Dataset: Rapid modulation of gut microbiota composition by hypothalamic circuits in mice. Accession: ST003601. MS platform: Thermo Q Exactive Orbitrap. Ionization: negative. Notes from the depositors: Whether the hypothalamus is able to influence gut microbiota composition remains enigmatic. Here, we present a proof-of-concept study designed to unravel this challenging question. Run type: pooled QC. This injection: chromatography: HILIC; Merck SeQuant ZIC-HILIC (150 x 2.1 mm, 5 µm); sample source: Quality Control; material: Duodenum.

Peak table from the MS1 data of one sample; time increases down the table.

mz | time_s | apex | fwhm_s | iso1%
361.173 | 683 | 1.6e5 | 13 | -
388.184 | 683 | 1.3e5 | 13 | -
146.967 | 686 | 5.8e5 | 19 | -
221.060 | 686 | 5.2e5 | 10 | -
187.109 | 686 | 3.9e5 | 16 | -
178.974 | 686 | 3.3e5 | 10 | -
132.869 | 686 | 2.8e5 | 19 | -
86.000 | 686 | 2.8e5 | 32 | -
134.866 | 686 | 1.8e5 | 10 | -
144.068 | 686 | 1.1e5 | 48 | -
63.962 | 686 | 6.7e4 | 16 | -
178.978 | 686 | 4.3e4 | 22 | -
245.984 | 689 | 6.5e5 | 16 | -
168.029 | 693 | 4.7e5 | 13 | -
193.036 | 693 | 3.1e5 | 16 | -
90.981 | 696 | 4.1e5 | 41 | -
91.991 | 696 | 8.9e4 | 23 | -
246.960 | 696 | 8.5e4 | 26 | -
102.958 | 699 | 3.8e5 | 23 | -
346.056 | 699 | 3.6e5 | 55 | -
157.013 | 699 | 3.4e5 | 22 | -
127.003 | 699 | 2.3e5 | 29 | -
330.963 | 699 | 2.0e5 | 13 | -
262.976 | 699 | 1.4e5 | 16 | -
62.241 | 699 | 1.3e5 | 16 | -
482.030 | 699 | 1.2e5 | 10 | -
84.991 | 699 | 1.2e5 | 16 | -
225.000 | 699 | 1.1e5 | 13 | -
534.925 | 699 | 1.1e5 | 13 | -
306.919 | 699 | 1.0e5 | 22 | -
194.989 | 699 | 6.4e4 | 16 | -
374.907 | 699 | 5.1e4 | 13 | -
387.115 | 702 | 6.7e5 | 13 | -
792.861 | 702 | 5.6e5 | 13 | -
113.019 | 702 | 3.4e5 | 16 | -
455.101 | 702 | 3.3e5 | 13 | -
690.880 | 702 | 3.1e5 | 13 | -
622.892 | 702 | 2.5e5 | 13 | -
112.954 | 702 | 2.1e5 | 13 | -
860.849 | 702 | 2.1e5 | 13 | -
112.995 | 702 | 1.9e5 | 16 | -
758.870 | 702 | 1.6e5 | 13 | -
398.951 | 702 | 1.4e5 | 13 | -
466.938 | 702 | 1.2e5 | 13 | -
170.945 | 702 | 1.1e5 | 16 | -
602.913 | 702 | 7.7e4 | 13 | -
92.011 | 702 | 7.6e4 | 35 | -
222.984 | 702 | 4.2e4 | 16 | -
135.033 | 706 | 5.2e5 | 54 | -
112.973 | 706 | 7.1e4 | 13 | -
265.950 | 706 | 6.3e4 | 22 | -
208.083 | 706 | 5.8e4 | 38 | -
333.938 | 706 | 5.5e4 | 22 | -
91.028 | 709 | 3.0e5 | 29 | -
91.018 | 709 | 7.8e4 | 84 | -
134.001 | 709 | 5.4e4 | 71 | -
323.029 | 712 | 6.0e5 | 13 | -
199.970 | 712 | 2.8e5 | 10 | -
391.016 | 712 | 1.9e5 | 13 | -
325.238 | 712 | 5.9e4 | 189 | -
208.055 | 712 | 5.3e4 | 51 | -
90.981 | 715 | 2.6e5 | 19 | -
74.025 | 718 | 3.9e5 | 19 | -
164.040 | 718 | 1.4e5 | 10 | -
182.997 | 718 | 1.1e5 | 35 | -
304.236 | 718 | 3.6e4 | 77 | -
293.212 | 718 | 2.9e4 | 26 | -
189.089 | 721 | 6.5e5 | 10 | -
216.024 | 721 | 4.2e5 | 10 | -
90.982 | 721 | 3.6e5 | 19 | -
193.036 | 721 | 2.9e5 | 22 | -
114.021 | 721 | 2.2e5 | 10 | -
226.039 | 721 | 1.3e5 | 13 | -
124.009 | 721 | 6.4e4 | 58 | -
347.060 | 721 | 4.4e4 | 51 | -
230.040 | 721 | 3.6e4 | 22 | -
173.058 | 721 | 3.5e4 | 35 | -
327.095 | 721 | 2.9e4 | 51 | -
149.046 | 725 | 5.1e5 | 10 | -
201.089 | 725 | 2.5e5 | 16 | -
238.994 | 725 | 1.5e5 | 13 | -
182.981 | 725 | 9.5e4 | 35 | -
345.178 | 725 | 4.4e4 | 13 | -
450.286 | 725 | 2.7e4 | 26 | -
200.018 | 728 | 2.9e5 | 16 | -
229.006 | 728 | 7.2e4 | 55 | -
306.981 | 728 | 3.8e4 | 13 | -
160.045 | 728 | 3.7e4 | 55 | -
84.952 | 728 | 3.4e4 | 42 | -
505.225 | 731 | 1.4e5 | 13 | -
289.987 | 731 | 8.0e4 | 26 | -
347.157 | 731 | 7.7e4 | 16 | -
361.173 | 731 | 6.4e4 | 13 | -
228.064 | 731 | 3.7e4 | 13 | -
219.099 | 734 | 6.7e5 | 13 | -
316.948 | 734 | 1.2e5 | 26 | -
566.157 | 734 | 6.0e4 | 13 | -
183.005 | 734 | 4.1e4 | 87 | -
139.005 | 734 | 4.1e4 | 71 | -
219.963 | 734 | 4.1e4 | 42 | -
144.993 | 734 | 4.0e4 | 77 | -
140.012 | 734 | 3.1e4 | 26 | -
124.956 | 734 | 2.8e4 | 26 | -
86.000 | 737 | 3.1e5 | 99 | -
174.003 | 737 | 1.4e5 | 23 | -
229.012 | 737 | 8.7e4 | 16 | -
418.195 | 737 | 5.9e4 | 16 | -
262.989 | 737 | 5.4e4 | 32 | -
92.035 | 737 | 4.8e4 | 26 | -
84.010 | 737 | 4.7e4 | 170 | -
115.016 | 737 | 4.2e4 | 48 | -
167.933 | 737 | 2.5e4 | 19 | -
202.084 | 741 | 3.7e5 | 13 | -
172.959 | 741 | 2.8e5 | 29 | -
317.147 | 741 | 2.3e5 | 19 | -
242.052 | 741 | 1.4e5 | 13 | -
142.983 | 741 | 1.3e5 | 32 | -
185.013 | 741 | 6.0e4 | 35 | -
88.005 | 741 | 4.8e4 | 77 | -
232.925 | 741 | 4.5e4 | 26 | -
99.010 | 741 | 3.8e4 | 32 | -
121.945 | 741 | 3.8e4 | 19 | -
308.099 | 741 | 3.7e4 | 77 | -
326.904 | 741 | 2.7e4 | 16 | -
218.964 | 744 | 2.8e5 | 45 | -
435.119 | 744 | 1.5e5 | 13 | -
208.935 | 744 | 1.5e5 | 36 | -
182.982 | 744 | 1.3e5 | 68 | -
182.998 | 744 | 1.2e5 | 96 | -
347.040 | 744 | 8.7e4 | 13 | -
211.914 | 744 | 3.7e4 | 23 | -
258.915 | 744 | 3.4e4 | 29 | -
158.047 | 744 | 3.3e4 | 48 | -
278.930 | 744 | 2.9e4 | 19 | -
135.052 | 744 | 2.8e4 | 29 | -
235.954 | 747 | 3.7e5 | 29 | -
230.034 | 747 | 3.2e5 | 13 | -
203.068 | 747 | 1.3e5 | 29 | -
82.955 | 747 | 9.2e4 | 48 | -
197.964 | 747 | 6.8e4 | 35 | -
210.932 | 747 | 5.8e4 | 19 | -
236.954 | 747 | 4.9e4 | 23 | -
237.950 | 747 | 4.4e4 | 16 | -
205.036 | 747 | 4.0e4 | 68 | -
165.032 | 747 | 3.6e4 | 42 | -
135.033 | 750 | 5.5e5 | 48 | -
102.021 | 750 | 1.6e5 | 16 | -
188.982 | 750 | 9.9e4 | 55 | -
226.997 | 750 | 5.4e4 | 68 | -
229.012 | 750 | 4.1e4 | 26 | -
154.052 | 750 | 3.5e4 | 19 | -
403.307 | 750 | 3.2e4 | 23 | -
549.166 | 754 | 3.1e5 | 16 | -
300.049 | 754 | 2.1e5 | 19 | -
331.126 | 754 | 7.5e4 | 16 | -
617.156 | 754 | 5.9e4 | 16 | -
125.001 | 754 | 4.1e4 | 58 | -
183.055 | 754 | 2.3e4 | 64 | -
304.115 | 757 | 6.1e4 | 23 | -
63.993 | 757 | 5.0e4 | 32 | -
185.057 | 757 | 3.9e4 | 71 | -
514.283 | 757 | 3.8e4 | 80 | -
281.249 | 757 | 3.5e4 | 51 | -
182.986 | 760 | 3.0e5 | 32 | -
399.275 | 760 | 2.8e5 | 288 | -
66.010 | 760 | 1.2e5 | 103 | -
327.233 | 760 | 8.0e4 | 240 | -
126.021 | 760 | 5.4e4 | 125 | -
269.088 | 760 | 3.9e4 | 26 | -
124.016 | 760 | 3.7e4 | 48 | -
84.944 | 760 | 3.7e4 | 42 | -
190.055 | 760 | 3.0e4 | 19 | -
282.036 | 763 | 6.9e5 | 13 | -
246.110 | 763 | 3.5e5 | 16 | -
228.999 | 763 | 1.9e5 | 48 | -
140.013 | 763 | 7.3e4 | 16 | -
303.131 | 763 | 5.9e4 | 19 | -
82.947 | 763 | 4.0e4 | 77 | -
121.006 | 763 | 3.9e4 | 99 | -
451.267 | 766 | 2.0e5 | 13 | -
186.935 | 766 | 6.2e4 | 45 | -
136.036 | 766 | 3.7e4 | 23 | -
144.925 | 766 | 3.7e4 | 64 | -
261.028 | 770 | 7.1e5 | 13 | -
232.094 | 770 | 3.7e5 | 13 | -
274.104 | 770 | 2.2e5 | 10 | -
295.089 | 770 | 5.4e4 | 22 | -
233.930 | 770 | 4.6e4 | 35 | -
549.166 | 773 | 5.1e5 | 13 | 18
116.930 | 773 | 7.3e4 | 74 | -
233.936 | 773 | 4.7e4 | 38 | -
175.073 | 776 | 5.0e5 | 13 | -
229.938 | 776 | 9.2e4 | 45 | -
78.959 | 776 | 7.3e4 | 29 | -
135.972 | 776 | 7.3e4 | 83 | -
260.088 | 776 | 5.0e4 | 35 | -
255.029 | 776 | 4.4e4 | 26 | -
390.870 | 776 | 3.6e4 | 32 | -
142.976 | 779 | 4.9e5 | 22 | -
132.869 | 779 | 4.4e5 | 38 | -
